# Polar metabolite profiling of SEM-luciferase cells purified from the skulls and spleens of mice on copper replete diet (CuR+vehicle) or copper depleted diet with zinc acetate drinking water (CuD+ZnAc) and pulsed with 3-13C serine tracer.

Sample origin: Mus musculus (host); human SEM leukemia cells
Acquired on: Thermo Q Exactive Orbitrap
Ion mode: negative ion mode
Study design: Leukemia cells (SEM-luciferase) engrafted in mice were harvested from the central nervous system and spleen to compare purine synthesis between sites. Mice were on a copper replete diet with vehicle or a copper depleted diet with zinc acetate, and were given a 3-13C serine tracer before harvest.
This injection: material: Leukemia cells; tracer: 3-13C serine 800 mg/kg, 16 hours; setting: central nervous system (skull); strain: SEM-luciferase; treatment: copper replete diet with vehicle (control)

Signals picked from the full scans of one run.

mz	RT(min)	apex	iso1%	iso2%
348.031	5.66	4.0e5	-	-
84.331	5.66	3.7e5	-	-
276.017	5.68	2.5e6	-	-
245.016	5.68	4.4e5	-	-
823.917	5.68	3.3e5	76	-
230.009	5.68	3.0e5	-	-
427.942	5.70	2.3e6	-	-
428.933	5.70	2.1e6	-	-
292.965	5.70	6.2e5	-	-
726.998	5.70	5.9e5	-	-
187.023	5.70	2.8e5	-	-
844.615	5.72	4.2e5	-	-
113.025	5.72	3.0e5	-	-
292.032	5.74	4.6e5	-	-
394.909	5.74	4.2e5	-	-
352.982	5.74	2.6e5	-	-
822.914	5.76	6.9e5	-	-
228.951	5.76	4.8e5	-	-
155.001	5.78	4.4e6	-	-
260.988	5.78	3.2e6	-	-
257.996	5.78	2.4e6	-	-
231.983	5.78	1.8e6	-	-
408.049	5.78	1.6e6	-	-
151.981	5.78	1.5e6	-	-
203.995	5.78	1.1e6	-	-
277.976	5.78	1.1e6	-	-
395.942	5.78	8.0e5	-	-
390.050	5.78	7.7e5	-	-
172.023	5.78	7.1e5	-	-
321.986	5.78	6.8e5	-	-
277.997	5.78	6.3e5	-	-
305.971	5.78	6.0e5	-	-
176.029	5.78	5.8e5	-	-
134.007	5.78	5.1e5	-	-
232.993	5.78	4.9e5	-	-
123.995	5.78	3.8e5	-	-
217.084	5.78	3.7e5	-	-
693.129	5.78	3.6e5	-	-
233.977	5.78	3.5e5	-	-
177.980	5.78	2.8e5	-	-
584.979	5.79	1.6e6	-	-
198.075	5.79	3.2e5	-	-
218.104	5.81	5.1e5	-	-
147.067	5.81	2.7e5	-	-
117.075	5.83	3.9e6	-	-
141.017	5.83	3.4e6	-	-
791.001	5.83	8.8e5	-	-
791.018	5.83	8.0e5	-	-
761.971	5.83	5.9e5	-	-
283.988	5.83	5.4e5	-	-
532.965	5.83	4.7e5	-	-
226.019	5.83	4.5e5	-	-
225.997	5.83	2.6e5	-	-
243.991	5.83	2.5e5	-	-
156.002	5.85	4.4e5	-	-
378.972	5.87	5.2e5	-	-
155.018	5.87	2.4e5	-	-
140.982	5.89	1.4e6	-	-
257.971	5.89	1.2e6	-	-
495.977	5.89	7.0e5	-	-
153.993	5.89	5.7e5	-	-
262.989	5.89	5.4e5	-	-
88.107	5.89	3.7e5	-	-
198.986	5.89	2.6e5	-	-
122.086	5.91	3.2e6	-	-
153.992	5.91	7.2e5	-	-
815.925	5.91	4.6e5	-	-
135.971	5.91	3.5e5	-	-
196.060	5.93	5.1e5	-	-
155.000	5.95	1.5e6	-	-
118.076	5.95	3.5e5	-	-
117.069	5.95	3.5e5	-	-
165.077	5.99	2.6e6	-	-
148.044	5.99	1.1e6	-	-
490.954	5.99	2.7e5	-	-
517.213	5.99	2.5e5	-	-
275.022	6.01	2.2e6	-	-
317.020	6.01	9.5e5	-	-
173.027	6.01	8.5e5	-	-
488.993	6.01	8.0e5	-	-
274.026	6.01	7.8e5	-	-
115.053	6.01	4.9e5	-	-
377.055	6.01	4.8e5	-	-
217.053	6.01	4.1e5	-	-
425.990	6.01	3.6e5	-	-
154.049	6.01	3.4e5	-	-
120.070	6.02	2.0e6	-	-
159.011	6.02	1.1e6	-	-
247.027	6.02	6.6e5	-	-
523.076	6.02	6.5e5	-	-
362.043	6.02	6.0e5	-	-
774.965	6.02	5.2e5	-	-
447.060	6.02	4.6e5	-	-
390.050	6.02	3.6e5	-	-
273.006	6.02	3.3e5	-	-
152.003	6.02	2.9e5	-	-
363.039	6.04	2.1e6	-	-
392.038	6.04	1.4e6	-	-
300.018	6.04	8.1e5	-	-
516.998	6.04	6.8e5	-	-
273.043	6.04	4.9e5	-	-
147.067	6.04	4.5e5	-	-
199.991	6.04	3.6e5	-	-
293.034	6.04	3.0e5	-	-
187.098	6.06	3.0e6	11	-
548.969	6.06	1.4e6	-	-
372.027	6.06	4.4e5	-	-
316.740	6.06	4.1e5	-	-
405.049	6.06	3.8e5	-	-
125.900	6.06	2.8e5	-	-
317.053	6.06	2.6e5	-	-
388.059	6.06	2.2e5	-	-
172.030	6.06	1.8e5	-	-
174.013	6.08	2.0e6	-	-
387.822	6.08	1.3e6	-	-
319.049	6.08	9.6e5	-	-
158.015	6.08	4.0e5	-	-
726.998	6.08	3.2e5	-	-
157.062	6.08	2.3e5	-	-
145.051	6.08	1.9e5	-	-
254.016	6.10	3.5e6	-	-
126.905	6.10	2.4e6	-	-
172.026	6.10	1.2e6	-	-
373.023	6.10	1.2e6	-	-
142.051	6.10	8.5e5	-	-
114.053	6.10	7.1e5	-	-
237.062	6.10	4.7e5	-	-
320.063	6.10	4.6e5	-	-
203.068	6.10	3.0e5	-	-
114.089	6.10	2.7e5	-	-
318.052	6.10	2.6e5	-	-
291.037	6.12	2.0e6	-	-
121.030	6.12	1.2e6	-	-
389.055	6.12	8.3e5	-	-
337.043	6.12	5.7e5	-	-
381.033	6.12	5.4e5	-	-
318.933	6.12	4.9e5	-	-
215.838	6.12	4.7e5	-	-
782.951	6.12	4.6e5	-	-
728.995	6.12	4.5e5	-	-
98.025	6.12	4.2e5	-	-
185.057	6.12	4.2e5	-	-
171.067	6.12	3.6e5	-	-
120.039	6.12	3.5e5	-	-
112.041	6.12	3.3e5	-	-
364.043	6.12	3.0e5	-	-
730.994	6.12	2.9e5	-	-
154.981	6.12	2.8e5	-	-
183.013	6.12	2.8e5	-	-
406.994	6.12	2.6e5	-	-
333.048	6.14	2.8e6	-	-
111.020	6.14	8.7e5	-	-
359.003	6.14	8.5e5	-	-
203.037	6.14	8.5e5	-	-
74.025	6.14	8.0e5	-	-
557.021	6.14	7.7e5	-	-
155.010	6.14	7.4e5	-	-
389.821	6.14	6.9e5	-	-
126.020	6.14	4.6e5	-	-
407.066	6.14	4.3e5	-	-
699.013	6.14	3.5e5	-	-
359.081	6.14	3.0e5	-	-
307.971	6.14	2.5e5	-	-
286.920	6.16	2.8e6	-	-
120.999	6.16	2.2e6	-	-
207.052	6.16	2.0e6	-	-
245.040	6.16	1.7e6	-	-
288.918	6.16	1.4e6	-	-
382.966	6.16	1.4e6	-	-
137.025	6.16	1.3e6	-	-
247.047	6.16	1.1e6	-	-
187.073	6.16	1.1e6	-	-
378.989	6.16	1.0e6	-	-
187.026	6.16	9.5e5	-	-
185.987	6.16	9.1e5	-	-
379.980	6.16	8.3e5	-	-
256.095	6.16	7.6e5	-	-
338.074	6.16	6.9e5	-	-
242.079	6.16	6.3e5	-	-
137.036	6.16	6.0e5	-	-
315.037	6.16	5.3e5	-	-
351.961	6.16	4.9e5	-	-
373.079	6.16	4.4e5	-	-
215.068	6.16	4.1e5	-	-
185.010	6.16	3.9e5	-	-
367.053	6.16	3.6e5	-	-
205.036	6.16	3.5e5	-	-
127.004	6.18	2.4e6	-	-
518.965	6.18	2.2e6	22	-
784.156	6.18	2.0e6	35	-
167.036	6.18	1.9e6	-	-
165.997	6.18	1.8e6	-	-
116.036	6.18	1.6e6	-	-
236.006	6.18	1.5e6	-	-
287.042	6.18	1.4e6	-	-
142.015	6.18	1.4e6	-	-
386.975	6.18	1.3e6	-	-
219.015	6.18	1.3e6	-	-
203.057	6.18	1.2e6	-	-
593.962	6.18	1.1e6	-	-
203.020	6.18	9.3e5	-	-
335.063	6.18	8.9e5	-	-
180.034	6.18	8.2e5	-	-
193.036	6.18	7.1e5	-	-
291.009	6.18	7.1e5	-	-
192.034	6.18	6.7e5	-	-
123.015	6.18	6.5e5	-	-
503.050	6.18	6.4e5	-	-
345.065	6.18	6.3e5	-	-
389.013	6.18	5.8e5	-	-
115.077	6.18	5.3e5	-	-
200.057	6.18	5.0e5	-	-
435.080	6.18	4.9e5	-	-
303.054	6.18	4.7e5	-	-
387.061	6.18	4.5e5	-	-
291.054	6.18	3.9e5	-	-
292.012	6.18	3.6e5	-	-
389.091	6.18	3.2e5	-	-
319.068	6.18	3.0e5	-	-
174.978	6.18	2.6e5	-	-
289.030	6.20	4.4e6	14	7
476.162	6.20	3.0e6	51	-
241.021	6.20	2.6e6	-	-
151.027	6.20	2.3e6	-	-
159.030	6.20	2.3e6	-	-
460.080	6.20	2.3e6	-	-
167.005	6.20	2.0e6	-	-
189.022	6.20	1.9e6	-	-
150.002	6.20	1.9e6	-	-
275.042	6.20	1.8e6	-	-
345.024	6.20	1.2e6	-	-
197.031	6.20	1.2e6	-	-
296.477	6.20	1.1e6	-	-
953.336	6.20	1.1e6	44	-
391.573	6.20	9.9e5	49	-
433.081	6.20	8.7e5	-	-
231.052	6.20	7.9e5	-	-
381.971	6.20	6.7e5	-	-
302.137	6.20	6.0e5	-	-
348.964	6.20	5.7e5	-	-
334.051	6.20	5.2e5	-	-
242.982	6.20	4.7e5	-	-
573.093	6.20	4.2e5	-	-
278.014	6.20	4.1e5	-	-
176.029	6.20	4.1e5	-	-
201.982	6.20	3.5e5	-	-
334.991	6.20	3.4e5	-	-
359.063	6.20	3.1e5	-	-
185.046	6.20	2.6e5	-	-
115.004	6.22	4.2e6	-	-
219.052	6.22	1.9e6	-	-
155.001	6.22	1.5e6	-	-
274.482	6.22	6.2e5	-	-
455.099	6.22	5.8e5	-	-
227.006	6.22	4.7e5	-	-
183.988	6.22	4.6e5	-	-
344.987	6.22	4.0e5	-	-
265.057	6.23	3.4e6	12	-
149.046	6.23	1.5e6	-	-
423.060	6.23	1.4e6	-	-
397.043	6.23	6.9e5	-	-
253.034	6.23	5.6e5	-	-
319.988	6.23	4.1e5	-	-
199.010	6.23	4.0e5	-	-
405.030	6.23	3.5e5	-	-
211.083	6.23	2.6e5	-	-
153.020	6.25	1.8e6	-	-
545.114	6.25	9.2e5	35	-
233.048	6.25	8.3e5	-	-
241.036	6.25	5.3e5	-	-
343.067	6.25	5.1e5	-	-
200.018	6.25	4.8e5	-	-
128.010	6.25	4.8e5	-	-
199.171	6.25	4.3e5	-	-
127.040	6.25	3.5e5	-	-
294.994	6.25	3.4e5	-	-
237.078	6.25	3.2e5	-	-
389.074	6.25	3.2e5	-	-
109.030	6.25	2.6e5	-	-
201.041	6.27	3.4e6	11	-
380.987	6.27	2.9e6	18	10
277.057	6.27	2.7e6	-	-
141.020	6.27	2.5e6	-	-
453.090	6.27	2.4e6	21	-
169.015	6.27	1.8e6	-	-
218.036	6.27	1.7e6	-	-
293.052	6.27	1.4e6	-	-
189.091	6.27	8.2e5	-	-
143.035	6.27	7.3e5	-	-
457.062	6.27	6.1e5	-	-
477.071	6.27	6.0e5	-	-
114.937	6.27	5.7e5	-	-
119.051	6.27	5.4e5	-	-
265.074	6.27	4.4e5	-	-
130.999	6.27	3.8e5	-	-
213.041	6.27	3.7e5	-	-
181.015	6.27	3.6e5	-	-
478.089	6.27	3.6e5	-	-
471.101	6.27	3.3e5	-	-
376.067	6.27	3.3e5	-	-
283.045	6.27	2.9e5	-	-
114.020	6.27	2.8e5	-	-
393.069	6.27	2.6e5	-	-
99.009	6.29	4.5e6	-	-
112.988	6.29	3.1e6	-	-
113.025	6.29	1.8e6	-	-
469.086	6.29	1.5e6	-	-
164.989	6.29	1.2e6	-	-
260.055	6.29	1.1e6	-	-
183.030	6.29	1.0e6	-	-
163.041	6.29	9.6e5	-	-
297.047	6.29	8.0e5	-	-
401.059	6.29	8.0e5	-	-
475.072	6.29	7.5e5	-	-
277.038	6.29	6.7e5	-	-
125.900	6.29	6.4e5	-	-
306.037	6.29	5.9e5	-	-
383.124	6.29	5.4e5	-	-
208.062	6.29	5.3e5	-	-
257.968	6.29	4.6e5	-	-
181.064	6.29	3.8e5	-	-
112.017	6.29	3.6e5	-	-
286.063	6.29	3.5e5	-	-
295.068	6.29	3.3e5	-	-
413.072	6.29	2.6e5	-	-
171.988	6.29	2.6e5	-	-
245.044	6.31	3.1e6	-	-
287.059	6.31	1.7e6	-	-
216.016	6.31	1.4e6	-	-
479.087	6.31	1.3e6	-	-
323.044	6.31	9.3e5	-	-
172.958	6.31	9.1e5	-	-
464.119	6.31	8.5e5	-	-
182.996	6.31	8.3e5	-	-
227.202	6.31	5.4e5	-	-
100.041	6.31	5.4e5	-	-
458.042	6.31	5.2e5	-	-
170.010	6.31	5.1e5	-	-
140.982	6.31	4.0e5	-	-
163.077	6.31	3.8e5	-	-
523.076	6.31	3.7e5	-	-
129.056	6.31	3.7e5	-	-
279.037	6.31	3.5e5	-	-
313.034	6.31	3.0e5	-	-
351.013	6.31	2.5e5	-	-
233.067	6.31	2.4e5	-	-
531.118	6.33	3.7e6	26	-
202.049	6.33	2.9e6	10	-
172.034	6.33	2.2e6	17	-
374.079	6.33	1.4e6	-	-
186.087	6.33	8.7e5	-	-
487.096	6.33	8.6e5	-	-
180.076	6.33	5.3e5	-	-
199.025	6.33	5.1e5	-	-
261.043	6.33	4.3e5	-	-
179.036	6.33	4.3e5	-	-
197.997	6.33	3.7e5	-	-
319.021	6.33	3.6e5	-	-
218.023	6.33	3.4e5	-	-
100.004	6.35	1.8e6	-	-
458.904	6.35	1.1e6	-	-
530.122	6.35	1.1e6	-	-
305.052	6.35	1.1e6	-	-
212.024	6.35	9.7e5	-	-
215.020	6.35	7.8e5	-	-
256.237	6.35	7.6e5	-	-
341.173	6.35	7.3e5	-	-
261.051	6.35	6.8e5	-	-
125.025	6.35	6.3e5	-	-
370.060	6.35	6.2e5	-	-
226.040	6.35	5.8e5	-	-
206.992	6.35	5.6e5	-	-
421.117	6.35	4.1e5	-	-
151.994	6.35	3.7e5	-	-
437.075	6.35	3.3e5	-	-
164.029	6.35	2.7e5	-	-
108.992	6.35	2.3e5	-	-
72.993	6.37	2.0e6	-	-
123.902	6.37	1.5e6	-	-
378.136	6.37	7.7e5	-	-
207.030	6.37	6.0e5	-	-
198.005	6.37	2.9e5	-	-
248.974	6.39	2.6e6	-	-
460.902	6.39	7.7e5	-	-
292.032	6.39	7.3e5	-	-
221.083	6.39	7.2e5	-	-
235.047	6.39	6.5e5	-	-
593.119	6.39	5.5e5	-	-
269.213	6.39	5.4e5	-	-
474.088	6.39	4.5e5	-	-
294.180	6.39	3.7e5	-	-
281.249	6.39	3.7e5	-	-
345.084	6.39	3.6e5	-	-
124.994	6.39	3.4e5	-	-
309.986	6.39	2.5e5	-	-
243.052	6.41	3.3e6	12	-
127.004	6.41	2.5e6	-	-
283.265	6.41	2.5e6	-	-
217.036	6.41	6.7e5	-	-
196.062	6.41	5.8e5	-	-
